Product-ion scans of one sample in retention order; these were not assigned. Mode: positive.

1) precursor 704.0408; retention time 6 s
<pre>
84.963	4;
86.097	6;
602.036	12;
622.026	6;
644.009	100;
645.005	15
</pre>

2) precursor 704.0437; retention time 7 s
<pre>
602.023	19;
622.033	5;
644.011	100;
645.013	10
</pre>

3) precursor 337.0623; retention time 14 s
<pre>
132.003	52;
138.053	12;
146.019	34;
160.035	9;
175.046	22;
178.008	20;
189.061	6;
203.077	31;
204.025	66;
217.058	10;
221.019	9;
221.052	11;
221.087	7;
233.051	20;
261.047	11;
279.057	63;
280.061	7;
337.062	100
</pre>

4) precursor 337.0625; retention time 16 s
<pre>
132.004	50;
138.053	17;
146.019	40;
160.034	10;
164.030	7;
175.046	23;
178.008	21;
203.077	35;
204.025	63;
217.058	7;
221.019	10;
221.051	8;
233.051	19;
235.066	8;
247.065	7;
261.046	15;
279.056	67;
337.063	100
</pre>

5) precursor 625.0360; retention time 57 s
<pre>
477.991	4;
540.006	12;
622.029	100;
623.031	19
</pre>

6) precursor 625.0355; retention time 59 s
<pre>
477.990	5;
540.006	12;
622.029	100;
623.032	18
</pre>

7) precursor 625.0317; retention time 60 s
<pre>
477.990	4;
540.007	12;
622.029	100;
623.032	19
</pre>

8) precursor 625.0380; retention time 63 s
<pre>
477.991	5;
540.007	11;
622.029	100;
623.032	19
</pre>

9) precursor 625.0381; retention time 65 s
<pre>
477.990	5;
540.005	11;
622.029	100;
623.031	19
</pre>

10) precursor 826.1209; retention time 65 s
<pre>
188.071	31;
189.075	4;
205.099	23;
622.028	100;
623.030	13
</pre>

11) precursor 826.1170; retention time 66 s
<pre>
188.072	41;
189.073	6;
205.099	15;
622.029	100;
623.035	16
</pre>

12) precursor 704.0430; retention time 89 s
<pre>
582.027	5;
602.018	8;
622.032	9;
644.010	100;
645.010	12
</pre>

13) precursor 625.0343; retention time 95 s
<pre>
540.007	11;
622.029	100;
623.032	19
</pre>

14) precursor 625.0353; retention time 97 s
<pre>
477.990	5;
540.007	12;
622.029	100;
623.032	19
</pre>

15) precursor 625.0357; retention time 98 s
<pre>
477.990	5;
540.007	12;
622.029	100;
623.032	19
</pre>

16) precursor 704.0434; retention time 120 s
<pre>
84.081	5;
84.959	5;
582.007	4;
602.023	10;
622.040	6;
644.010	100;
645.011	16
</pre>

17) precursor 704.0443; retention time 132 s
<pre>
84.079	4;
602.024	19;
643.906	5;
644.011	100;
645.006	12;
646.022	5
</pre>

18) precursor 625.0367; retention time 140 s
<pre>
477.989	5;
540.007	12;
622.029	100;
623.031	19
</pre>

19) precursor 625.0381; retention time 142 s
<pre>
477.990	5;
540.006	12;
622.028	100;
623.031	18
</pre>

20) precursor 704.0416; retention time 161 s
<pre>
602.018	11;
603.026	6;
622.032	10;
644.012	100;
645.016	21;
685.982	5
</pre>

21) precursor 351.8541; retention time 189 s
<pre>
70.065	10;
110.072	16;
112.087	9;
158.091	11;
166.063	15;
167.093	12;
175.119	27;
183.151	16;
188.074	14;
195.080	9;
197.107	9;
208.070	16;
225.099	100;
226.104	11;
272.134	11;
289.163	17;
296.137	29;
349.191	12
</pre>

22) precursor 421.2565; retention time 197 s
<pre>
110.071	100;
111.073	9;
138.066	7;
166.061	5;
178.134	32;
206.130	10;
223.156	65;
224.162	7;
233.141	7;
251.152	84;
252.154	12;
262.168	5;
290.162	77;
291.163	17;
308.173	38;
309.175	4;
393.261	8;
421.260	5
</pre>

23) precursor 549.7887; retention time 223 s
<pre>
110.072	100;
111.075	13;
138.064	7;
159.092	36;
165.077	16;
169.077	14;
170.060	10;
175.119	37;
195.089	13;
271.174	7;
279.131	8;
296.153	45;
297.152	10;
306.120	7;
316.132	7;
324.144	20;
357.142	16;
549.790	23
</pre>

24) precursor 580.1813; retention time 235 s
<pre>
208.072	55;
209.076	6;
404.150	100;
405.152	22;
406.148	34;
407.150	4;
580.178	10
</pre>

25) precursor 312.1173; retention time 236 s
<pre>
195.092	17;
196.078	5;
198.038	10;
221.108	100;
222.112	14;
228.047	4;
247.124	8;
264.151	48;
265.153	8;
312.116	10
</pre>

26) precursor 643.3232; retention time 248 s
<pre>
86.096	8;
110.071	12;
158.092	5;
167.093	7;
173.093	11;
173.130	100;
175.119	9;
195.088	5;
201.089	10;
201.125	37;
215.141	8;
252.110	6;
272.161	9;
322.189	9;
337.197	5;
365.193	4;
580.274	5;
602.019	4
</pre>

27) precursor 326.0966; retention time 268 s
<pre>
195.094	17;
198.040	8;
207.093	100;
208.095	13;
219.093	7;
221.108	17;
222.108	7;
235.087	47;
236.087	6;
250.134	14;
278.129	8;
283.053	37;
284.057	9;
326.096	8
</pre>

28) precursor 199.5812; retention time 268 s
<pre>
84.082	17;
111.093	16;
113.108	74;
139.054	67;
140.056	17;
156.962	12;
158.971	12;
159.023	16;
167.074	19;
174.984	18;
176.981	50;
177.057	40;
178.064	26;
183.026	100;
184.032	22;
194.080	12;
194.995	17;
196.077	32
</pre>

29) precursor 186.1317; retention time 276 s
<pre>
61.011	5;
104.049	8;
105.057	18;
112.009	6;
113.012	4;
127.018	16;
140.026	100;
141.029	4;
142.024	32;
143.026	5
</pre>

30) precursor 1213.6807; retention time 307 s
<pre>
169.135	9;
197.133	6;
294.184	3;
310.212	3;
367.237	3;
381.215	6;
395.235	7;
439.251	12;
492.278	3;
510.263	2;
526.290	3;
591.356	6;
592.347	4;
623.341	7;
624.346	4;
819.458	10;
820.476	3;
1213.681	100
</pre>

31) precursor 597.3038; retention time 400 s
<pre>
98.985	7;
109.102	7;
155.012	32;
173.025	13;
245.232	6;
261.034	7;
263.237	5;
337.273	100;
338.276	17
</pre>

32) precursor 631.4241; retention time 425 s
<pre>
317.180	32;
318.180	8;
335.190	100;
336.193	16;
353.200	70;
354.202	14
</pre>

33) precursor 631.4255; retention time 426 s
<pre>
317.181	35;
318.184	5;
335.190	100;
336.194	11;
353.201	78;
354.204	18
</pre>

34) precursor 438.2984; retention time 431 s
<pre>
81.072	4;
109.100	5;
155.012	9;
266.286	100;
267.289	22;
284.298	27;
285.301	4;
364.256	4;
365.176	6;
420.284	7;
438.297	13
</pre>

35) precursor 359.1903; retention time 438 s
<pre>
71.952	6;
84.958	4;
110.976	11;
119.019	5;
145.105	4;
146.997	4;
165.026	6;
202.049	7;
236.074	6;
253.122	5;
341.180	100;
342.182	16;
357.198	4;
359.190	70
</pre>

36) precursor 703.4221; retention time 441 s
<pre>
341.181	33;
342.177	10;
343.224	10;
359.191	55;
360.191	8;
361.237	6;
365.179	100;
366.180	29;
367.199	13;
377.203	8;
381.171	12;
382.173	6;
383.186	61;
383.266	15;
384.192	14;
385.201	22;
386.208	7;
389.205	8
</pre>

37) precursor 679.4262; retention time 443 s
<pre>
341.180	100;
342.183	15;
343.194	11;
359.188	76;
360.195	12;
361.205	24;
362.207	7;
365.211	5;
377.203	20;
379.214	8
</pre>

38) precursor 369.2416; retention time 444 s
<pre>
93.069	55;
105.072	100;
108.082	44;
120.080	52;
131.086	70;
133.104	47;
134.097	72;
141.070	54;
143.082	40;
145.104	60;
146.100	48;
160.110	43;
185.135	55;
202.125	49;
220.130	51;
352.228	43;
352.263	54;
367.224	91
</pre>

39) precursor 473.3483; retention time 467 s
<pre>
473.255	4;
473.347	100
</pre>

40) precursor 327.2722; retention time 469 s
<pre>
77.005	26;
95.016	24;
119.088	18;
131.088	25;
153.003	15;
186.221	100;
195.118	16
</pre>

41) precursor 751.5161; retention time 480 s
<pre>
491.364	5;
751.511	100
</pre>

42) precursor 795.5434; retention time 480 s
<pre>
795.542	100
</pre>

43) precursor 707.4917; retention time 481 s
<pre>
707.378	2;
707.491	100
</pre>

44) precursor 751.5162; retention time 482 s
<pre>
258.819	2;
751.514	100
</pre>

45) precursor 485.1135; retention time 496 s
<pre>
283.039	5;
485.114	100
</pre>

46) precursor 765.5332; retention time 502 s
<pre>
370.722	5;
765.533	100
</pre>

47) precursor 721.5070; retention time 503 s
<pre>
385.282	3;
721.507	100
</pre>

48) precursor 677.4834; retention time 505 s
<pre>
331.218	6;
350.267	11;
350.760	9;
351.233	10;
353.268	19;
354.278	5;
373.210	8;
677.482	100
</pre>

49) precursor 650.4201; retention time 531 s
<pre>
189.005	6;
310.923	6;
332.185	5;
647.479	6;
648.446	6;
650.421	100
</pre>

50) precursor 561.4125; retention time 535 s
<pre>
283.188	5;
337.243	5;
559.132	100;
561.416	63
</pre>

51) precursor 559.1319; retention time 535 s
<pre>
223.065	6;
225.047	4;
226.042	2;
227.041	3;
281.174	2;
283.045	2;
285.010	3;
286.009	2;
287.016	2;
299.063	6;
301.062	6;
302.061	2;
339.251	2;
356.071	2;
357.069	7;
358.072	3;
373.095	2;
559.132	100
</pre>

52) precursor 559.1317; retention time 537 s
<pre>
149.047	2;
181.085	2;
223.066	4;
225.055	3;
227.039	2;
281.173	2;
286.019	2;
287.005	4;
301.063	5;
301.208	2;
339.254	3;
355.075	3;
356.067	2;
357.069	9;
358.075	3;
373.094	3;
557.377	3;
559.130	100
</pre>

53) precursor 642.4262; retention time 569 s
<pre>
80.948	5;
89.058	7;
137.006	5;
153.007	7;
184.891	5;
329.156	5;
359.215	7;
392.307	8;
449.063	5;
639.461	13;
642.424	100
</pre>

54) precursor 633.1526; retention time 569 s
<pre>
223.062	8;
224.067	3;
225.063	3;
226.050	2;
227.046	4;
266.997	2;
285.011	3;
299.059	4;
301.060	3;
355.072	5;
356.070	6;
357.067	11;
358.066	5;
359.035	3;
361.032	4;
373.095	3;
431.091	2;
633.149	100
</pre>

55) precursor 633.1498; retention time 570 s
<pre>
167.054	2;
223.062	6;
224.066	3;
225.058	6;
285.011	5;
286.012	3;
287.007	5;
299.063	6;
300.062	2;
301.064	3;
355.070	6;
356.072	5;
357.070	12;
358.069	5;
359.067	2;
361.029	2;
373.098	4;
633.150	100
</pre>

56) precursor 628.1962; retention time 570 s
<pre>
149.046	7;
223.065	56;
224.066	9;
225.045	18;
267.000	16;
281.053	14;
285.011	35;
286.011	8;
299.063	49;
300.063	10;
341.020	10;
355.070	100;
356.072	43;
357.070	23;
359.030	20;
371.103	22;
372.104	8;
429.090	11
</pre>

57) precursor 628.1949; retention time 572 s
<pre>
223.064	54;
224.066	14;
225.044	20;
267.001	14;
281.052	23;
285.010	34;
299.063	34;
300.061	9;
341.022	11;
355.070	100;
356.071	45;
357.069	24;
359.030	31;
360.033	7;
361.028	8;
371.102	20;
373.092	9;
429.088	14
</pre>

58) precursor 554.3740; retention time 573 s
<pre>
80.948	5;
133.086	8;
225.044	5;
285.005	5;
550.638	4;
551.328	6;
551.633	46;
552.638	11;
554.372	100
</pre>

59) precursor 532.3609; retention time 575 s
<pre>
133.087	6;
184.888	6;
532.359	100
</pre>

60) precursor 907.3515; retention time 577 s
<pre>
119.085	1;
515.195	1;
886.376	1;
887.378	1;
907.351	100
</pre>

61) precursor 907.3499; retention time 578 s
<pre>
177.113	1;
285.824	1;
886.380	1;
887.397	1;
907.351	100
</pre>

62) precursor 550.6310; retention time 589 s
<pre>
550.628	100
</pre>

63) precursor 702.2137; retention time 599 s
<pre>
167.058	8;
223.064	37;
225.045	12;
266.999	9;
281.053	15;
285.012	32;
297.082	9;
299.062	41;
300.063	14;
341.022	12;
355.071	100;
356.072	25;
357.068	20;
359.030	42;
360.031	10;
361.029	8;
371.103	26;
429.087	23
</pre>

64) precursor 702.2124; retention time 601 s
<pre>
73.047	11;
149.044	12;
167.055	11;
223.064	39;
224.064	14;
225.046	18;
281.052	16;
285.010	32;
297.085	11;
299.063	50;
341.018	16;
355.070	100;
356.071	29;
357.070	24;
359.028	47;
360.031	19;
371.101	25;
429.091	25
</pre>

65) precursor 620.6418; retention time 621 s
<pre>
269.939	4;
289.944	6;
331.955	13;
351.963	8;
353.957	5;
373.967	4;
393.971	25;
413.977	16;
415.973	13;
416.960	4;
455.988	18;
457.980	6;
475.994	21;
477.991	40;
540.006	100;
541.005	10;
558.017	30
</pre>

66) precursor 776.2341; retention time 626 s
<pre>
149.045	9;
223.064	35;
225.046	10;
281.051	12;
285.011	23;
297.080	9;
299.062	49;
300.061	11;
341.018	13;
355.072	100;
356.070	34;
357.067	22;
359.029	40;
360.029	12;
371.100	39;
372.104	13;
429.089	22;
430.090	10
</pre>

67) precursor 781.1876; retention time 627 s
<pre>
223.065	9;
224.065	4;
281.053	5;
285.011	7;
299.063	11;
300.064	7;
301.062	7;
355.071	14;
356.071	10;
357.068	18;
358.068	4;
359.031	7;
360.033	5;
361.026	7;
371.100	4;
373.094	5;
431.090	5;
781.188	100
</pre>

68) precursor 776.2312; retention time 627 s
<pre>
167.055	9;
223.065	24;
267.000	11;
281.052	14;
285.011	20;
297.083	9;
299.064	44;
341.020	17;
355.070	100;
356.071	36;
357.068	18;
359.029	31;
360.031	11;
371.103	39;
372.101	12;
429.088	25;
430.092	9;
445.122	8
</pre>

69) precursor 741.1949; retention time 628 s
<pre>
147.068	15;
149.046	30;
167.056	19;
221.085	16;
225.044	22;
239.096	31;
281.052	35;
282.054	13;
299.062	100;
300.065	29;
301.062	16;
341.019	21;
344.974	20;
355.069	19;
359.029	62;
360.035	14;
415.037	28;
416.040	16
</pre>

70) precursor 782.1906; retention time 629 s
<pre>
190.900	3;
223.066	9;
267.006	3;
283.043	3;
284.814	3;
285.005	3;
299.065	5;
301.062	3;
355.070	13;
356.068	6;
357.067	15;
358.073	4;
360.026	6;
361.032	7;
373.100	5;
430.093	3;
447.114	3;
782.186	100
</pre>

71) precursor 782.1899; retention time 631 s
<pre>
225.045	5;
226.053	5;
299.060	5;
300.063	6;
341.020	5;
342.775	6;
355.073	10;
356.074	6;
357.065	14;
358.070	16;
361.030	9;
362.024	6;
373.099	6;
782.187	100
</pre>

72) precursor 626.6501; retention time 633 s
<pre>
223.063	5;
355.068	6;
394.967	5;
415.973	5;
416.978	5;
457.995	5;
476.995	7;
479.000	6;
541.011	15;
542.014	7;
559.016	5;
622.024	5;
623.034	100;
624.034	65;
625.034	10
</pre>

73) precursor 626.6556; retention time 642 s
<pre>
211.096	4;
223.061	5;
331.962	7;
332.962	5;
355.071	11;
394.977	6;
415.982	4;
476.992	9;
477.996	7;
478.992	5;
539.999	5;
541.010	11;
542.011	9;
559.015	7;
622.026	4;
623.031	100;
624.032	84;
625.038	10
</pre>

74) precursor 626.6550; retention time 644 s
<pre>
190.903	10;
223.065	5;
299.061	6;
355.073	7;
359.031	4;
476.994	4;
478.985	5;
541.011	19;
542.013	9;
559.016	6;
560.024	5;
622.028	6;
623.033	99;
624.034	100;
625.037	9
</pre>

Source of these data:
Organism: Homo sapiens
Acquired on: maXis
Run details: clinical group: AIDS; material: blood plasma; method: C18 reverse phase, positive ESI, Bruker maXis Impact HD; extract: ethanol-water (9:1)
Title: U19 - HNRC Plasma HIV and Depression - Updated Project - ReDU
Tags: HNRC, Plasma, HIV, Depression
